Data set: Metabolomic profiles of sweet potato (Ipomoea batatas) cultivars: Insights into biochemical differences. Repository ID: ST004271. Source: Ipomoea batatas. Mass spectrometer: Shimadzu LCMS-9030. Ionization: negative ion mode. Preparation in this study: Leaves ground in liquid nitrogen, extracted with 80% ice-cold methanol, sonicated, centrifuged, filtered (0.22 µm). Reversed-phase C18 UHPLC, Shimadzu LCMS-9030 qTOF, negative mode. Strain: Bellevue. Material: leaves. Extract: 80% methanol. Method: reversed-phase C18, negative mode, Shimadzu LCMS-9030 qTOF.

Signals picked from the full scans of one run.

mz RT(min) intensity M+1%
447.466 8.06 4.2e3 -
515.240 8.07 1.7e4 26
566.152 8.07 6.2e3 -
447.593 8.07 4.4e3 -
443.248 8.10 1.1e4 42
461.268 8.10 4.6e3 -
422.360 8.11 3.9e3 -
447.745 8.12 3.9e3 -
421.380 8.13 4.8e3 -
521.163 8.14 1.9e4 37
891.480 8.14 9.1e3 46
843.482 8.15 5.2e3 47
591.263 8.16 1.3e4 43
421.237 8.17 3.3e5 22
403.286 8.20 5.7e3 -
421.381 8.21 5.4e3 -
489.224 8.26 8.9e3 -
447.402 8.26 6.1e3 -
423.398 8.31 4.8e3 30
845.497 8.32 4.3e3 48
421.360 8.33 4.0e3 -
871.510 8.34 4.8e3 -
523.178 8.35 1.5e4 38
423.253 8.37 4.6e5 28
255.174 8.37 1.1e4 -
847.513 8.38 1.0e4 46
255.233 8.40 5.9e3 -
473.268 8.42 4.7e3 -
424.382 8.45 4.5e3 -
491.240 8.59 2.0e4 25
559.228 8.59 4.2e3 -
255.177 8.61 5.8e3 -
255.174 8.64 4.8e3 -
423.398 8.65 6.8e3 -
895.511 8.66 3.9e3 -
451.274 8.67 1.0e4 -
281.182 8.68 5.1e3 -
449.268 8.68 2.3e5 -
517.256 8.69 1.1e4 26
873.528 8.69 4.5e3 -
